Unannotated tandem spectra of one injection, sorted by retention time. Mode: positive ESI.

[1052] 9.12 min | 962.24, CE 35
peak_mz	Int. %
801.571	53
338.915	100

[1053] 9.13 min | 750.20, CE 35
peak_mz	Int. %
705.390	61
677.205	100
667.358	10
248.463	15

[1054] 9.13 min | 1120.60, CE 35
peak_mz	Int. %
1006.049	100
890.153	22
877.203	12
729.728	10
506.258	13

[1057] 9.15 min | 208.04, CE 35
peak_mz	Int. %
190.014	52
187.083	45
180.000	20
166.858	100
152.085	4
150.976	5
147.992	5
146.163	5
132.976	17

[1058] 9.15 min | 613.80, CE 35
peak_mz	Int. %
604.718	31
601.990	49
589.183	38
579.706	7
541.763	100
531.753	10
506.290	10

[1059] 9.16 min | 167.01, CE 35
peak_mz	Int. %
149.071	100
139.063	43
137.081	42
127.003	16
121.047	61

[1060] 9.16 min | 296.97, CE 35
peak_mz	Int. %
288.063	53
286.753	10
286.012	86
272.790	33
255.857	100
255.251	8
254.122	6
249.057	9
238.779	5
147.022	8

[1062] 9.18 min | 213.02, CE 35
peak_mz	Int. %
201.223	16
195.115	83
177.159	31
171.818	100
152.904	12
145.064	3
143.009	6
115.842	4
106.885	2

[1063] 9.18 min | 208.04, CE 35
peak_mz	Int. %
196.191	33
172.131	15
166.960	100
166.160	14
151.123	3
148.136	8
145.043	3
97.993	4

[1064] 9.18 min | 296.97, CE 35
peak_mz	Int. %
287.744	6
286.081	23
281.699	5
280.923	7
279.114	4
273.030	7
255.768	100
253.835	4
249.164	5
231.142	3

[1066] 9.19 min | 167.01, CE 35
peak_mz	Int. %
146.283	4
125.877	100

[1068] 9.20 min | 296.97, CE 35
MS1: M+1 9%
peak_mz	Int. %
290.802	5
287.989	15
286.167	37
281.823	5
279.212	3
278.106	3
272.824	10
255.789	100
253.864	4
248.848	3

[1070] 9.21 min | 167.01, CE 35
peak_mz	Int. %
149.128	68
138.981	100
127.043	27
99.050	9

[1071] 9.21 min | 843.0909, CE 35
peak_mz	Int. %
586.818	100

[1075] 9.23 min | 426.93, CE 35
peak_mz	Int. %
420.934	65
417.152	50
408.240	34
400.836	100
383.829	39
382.882	26
381.029	55
378.786	38
320.871	42
312.783	52

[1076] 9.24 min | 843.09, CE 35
peak_mz	Int. %
824.888	40
822.983	51
814.875	71
761.434	100
746.831	24
729.745	46
729.016	61
668.387	72
430.102	35

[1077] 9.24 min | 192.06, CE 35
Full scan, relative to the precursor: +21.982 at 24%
peak_mz	Int. %
179.817	59
171.931	7
170.895	76
167.791	14
165.124	13
163.962	41
156.199	100

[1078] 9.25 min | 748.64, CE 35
peak_mz	Int. %
738.709	8
704.932	6
474.933	11
461.208	31
333.771	100

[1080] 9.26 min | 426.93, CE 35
peak_mz	Int. %
420.776	29
417.805	33
413.310	16
410.912	20
394.055	18
382.886	21
381.045	60
352.920	17
320.885	28
313.025	100

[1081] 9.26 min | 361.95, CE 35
peak_mz	Int. %
355.803	83
352.677	38
348.981	48
345.175	35
338.988	69
337.720	100
334.158	31
271.745	41
253.093	56
214.768	31

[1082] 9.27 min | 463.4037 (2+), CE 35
peak_mz	Int. %
454.070	28
449.480	42
432.864	22
431.581	27
417.084	32
408.655	28
393.298	20
366.109	19
348.990	100
333.096	23

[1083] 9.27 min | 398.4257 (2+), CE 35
peak_mz	Int. %
477.235	15
470.805	100
430.995	17
392.361	22
389.662	56
370.764	39
355.262	40
353.204	49
352.550	98
349.885	29

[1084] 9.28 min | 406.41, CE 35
peak_mz	Int. %
403.834	100
400.104	58
397.857	20
390.787	47
388.829	62
383.239	36
361.231	19
360.145	52
337.132	20
240.214	17

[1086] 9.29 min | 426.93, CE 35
peak_mz	Int. %
414.032	8
410.997	10
405.926	7
402.829	8
382.154	8
381.141	31
380.418	8
371.282	8
314.010	9
313.022	100

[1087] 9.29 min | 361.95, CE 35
peak_mz	Int. %
355.754	63
347.719	44
346.867	73
339.077	100
317.144	27
316.005	52
315.222	33
300.324	33
299.028	28
244.185	50

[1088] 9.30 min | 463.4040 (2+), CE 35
peak_mz	Int. %
457.682	15
454.890	12
454.217	18
451.500	15
450.770	14
444.920	20
416.759	37
349.015	100
348.405	9
329.002	12

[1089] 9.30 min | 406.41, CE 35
peak_mz	Int. %
394.924	100
359.967	7
345.063	23
239.746	36
215.886	16

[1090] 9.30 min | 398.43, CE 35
peak_mz	Int. %
388.871	12
386.123	15
384.406	10
382.973	19
371.075	20
360.344	12
353.004	100
352.032	13
349.051	8
284.945	13

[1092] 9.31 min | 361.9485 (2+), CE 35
peak_mz	Int. %
597.546	42
473.923	61
426.461	100
416.853	24
416.236	48
346.882	25
339.260	72
315.094	35
244.241	65
214.955	49

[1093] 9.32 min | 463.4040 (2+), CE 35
peak_mz	Int. %
638.958	8
454.982	7
453.175	11
450.984	12
416.910	24
405.269	10
349.860	15
348.824	100
346.963	12
332.838	10

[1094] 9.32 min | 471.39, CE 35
peak_mz	Int. %
459.009	100
455.360	18
452.789	27
443.672	18
433.374	20
426.470	14
399.712	29
398.721	19
356.888	14
354.958	27

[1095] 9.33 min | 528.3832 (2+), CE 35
peak_mz	Int. %
771.216	39
515.741	97
512.243	65
508.350	74
501.752	34
492.122	38
482.947	100
474.488	78
462.044	68
431.974	44

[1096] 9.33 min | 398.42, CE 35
peak_mz	Int. %
389.267	13
386.097	22
380.452	20
379.775	9
374.784	7
370.909	34
352.924	100
349.257	10
336.873	12
269.015	9

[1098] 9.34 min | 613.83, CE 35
peak_mz	Int. %
604.070	23
597.941	100
594.504	52
590.478	26
567.141	26
540.836	65
515.834	24
506.003	25
484.873	24
482.942	44

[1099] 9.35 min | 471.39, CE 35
peak_mz	Int. %
458.978	51
455.757	36
453.143	37
449.895	56
448.361	76
443.706	31
441.652	71
430.734	31
425.677	71
399.858	100

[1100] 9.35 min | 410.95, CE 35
peak_mz	Int. %
401.901	100
400.213	55
392.704	43
387.040	68
365.162	67
364.112	93
362.422	43
346.137	42
337.271	62
319.880	41

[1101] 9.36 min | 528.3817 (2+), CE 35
peak_mz	Int. %
506.964	27
505.195	24
502.713	60
501.045	36
500.428	35
487.144	25
483.086	100
474.390	38
451.452	25
415.064	81

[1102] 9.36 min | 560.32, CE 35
peak_mz	Int. %
547.887	19
532.782	44
514.866	100
513.858	13
505.845	13
446.974	39
445.863	32
444.915	52
443.990	18
431.076	15

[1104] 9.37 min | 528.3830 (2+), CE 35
peak_mz	Int. %
518.733	35
516.093	25
500.703	63
499.324	24
497.814	52
483.051	100
482.226	57
475.965	29
462.069	64
414.155	18

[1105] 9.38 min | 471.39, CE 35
peak_mz	Int. %
459.260	100
449.117	20
448.514	37
442.795	19
436.838	29
425.062	18
401.402	30
367.900	24
355.091	21
340.877	26

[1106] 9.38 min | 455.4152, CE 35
peak_mz	Int. %
447.365	44
442.750	88
439.798	51
438.024	44
437.400	61
433.303	100
425.391	94
414.850	52
409.286	36
382.380	54

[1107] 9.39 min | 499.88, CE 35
peak_mz	Int. %
490.472	100
488.393	36
476.769	24
471.817	31
471.006	17
436.458	25
386.891	31
384.777	31
370.940	57
369.883	44

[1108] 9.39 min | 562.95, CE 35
peak_mz	Int. %
547.165	93
545.229	41
534.936	75
516.991	95
508.010	61
506.077	39
475.074	41
450.074	59
449.043	38
433.044	100

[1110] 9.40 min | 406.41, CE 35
peak_mz	Int. %
400.800	49
397.277	52
395.004	74
382.375	60
363.034	100
361.374	48
360.178	76
342.699	52
239.952	61
214.992	56

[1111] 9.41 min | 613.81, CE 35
peak_mz	Int. %
585.768	57
584.758	19
582.622	21
567.788	100
500.791	31
494.383	13
484.050	16
483.108	61
333.710	19
307.261	19

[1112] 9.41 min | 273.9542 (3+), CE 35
peak_mz	Int. %
511.303	3
268.645	3
257.685	4
255.974	3
246.024	4
243.902	3
232.969	20
229.198	8
228.064	3
214.973	100

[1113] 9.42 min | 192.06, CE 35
peak_mz	Int. %
180.915	81
171.079	100
167.986	52
150.908	35

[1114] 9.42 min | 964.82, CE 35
peak_mz	Int. %
850.853	15
850.193	16
848.790	100
834.862	74
832.687	27
776.464	12
655.901	12
606.354	9
573.950	32

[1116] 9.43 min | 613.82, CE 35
peak_mz	Int. %
604.487	100
586.592	19
574.184	7
567.332	10
558.451	43
540.952	50
539.193	28
500.963	36
480.908	24
459.827	17

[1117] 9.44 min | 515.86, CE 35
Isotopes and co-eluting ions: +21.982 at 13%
peak_mz	Int. %
504.696	56
498.066	94
497.137	68
492.938	45
469.745	33
462.064	69
458.785	54
449.253	91
408.163	100
401.285	87

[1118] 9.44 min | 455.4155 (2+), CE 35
peak_mz	Int. %
551.848	39
543.517	68
533.785	40
446.682	78
436.829	42
425.737	55
425.130	69
409.104	87
389.358	50
340.901	100

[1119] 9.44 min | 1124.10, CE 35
peak_mz	Int. %
711.832	45
328.992	100

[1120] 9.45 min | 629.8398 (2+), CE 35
peak_mz	Int. %
619.692	84
614.634	45
612.844	42
607.001	77
602.756	45
601.825	72
556.629	100
519.021	81
500.763	42
499.038	32

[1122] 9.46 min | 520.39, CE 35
peak_mz	Int. %
511.130	70
492.843	26
474.452	46
466.351	100
465.107	19
459.080	71
446.764	20
411.887	30
391.233	42
322.793	18

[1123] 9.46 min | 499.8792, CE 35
peak_mz	Int. %
490.468	41
488.462	48
485.835	51
481.787	58
472.815	80
471.898	28
441.832	40
436.362	41
386.971	49
384.849	100

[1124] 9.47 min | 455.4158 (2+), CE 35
peak_mz	Int. %
546.513	91
439.690	55
434.926	62
432.001	44
424.202	42
416.130	37
409.239	100
401.107	51
380.762	45
325.153	46

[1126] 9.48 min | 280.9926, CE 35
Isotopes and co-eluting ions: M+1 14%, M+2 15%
peak_mz	Int. %
273.331	89
256.172	19
255.142	14
254.306	17
241.980	100
237.179	32
205.181	16
193.030	18
163.111	12
123.158	19

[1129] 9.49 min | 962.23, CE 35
peak_mz	Int. %
947.766	13
944.976	2
936.594	4
891.110	4
848.645	100
832.364	8
734.819	5
718.792	15

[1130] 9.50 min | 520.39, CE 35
peak_mz	Int. %
511.739	52
511.130	47
508.081	80
500.167	55
488.247	98
475.188	38
474.453	100
473.814	95
460.974	37
403.879	35

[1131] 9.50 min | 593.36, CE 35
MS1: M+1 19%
peak_mz	Int. %
574.842	6
570.200	4
546.891	4
479.995	6
478.827	100
477.060	11
474.883	5
462.801	19
458.803	7

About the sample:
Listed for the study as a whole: food metagenome, blank sample
Instrument: LTQ-FT (Thermo Fisher Scientific)
Sample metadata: organism: food metagenome; food: Lactic acid bacteria beverages
Project: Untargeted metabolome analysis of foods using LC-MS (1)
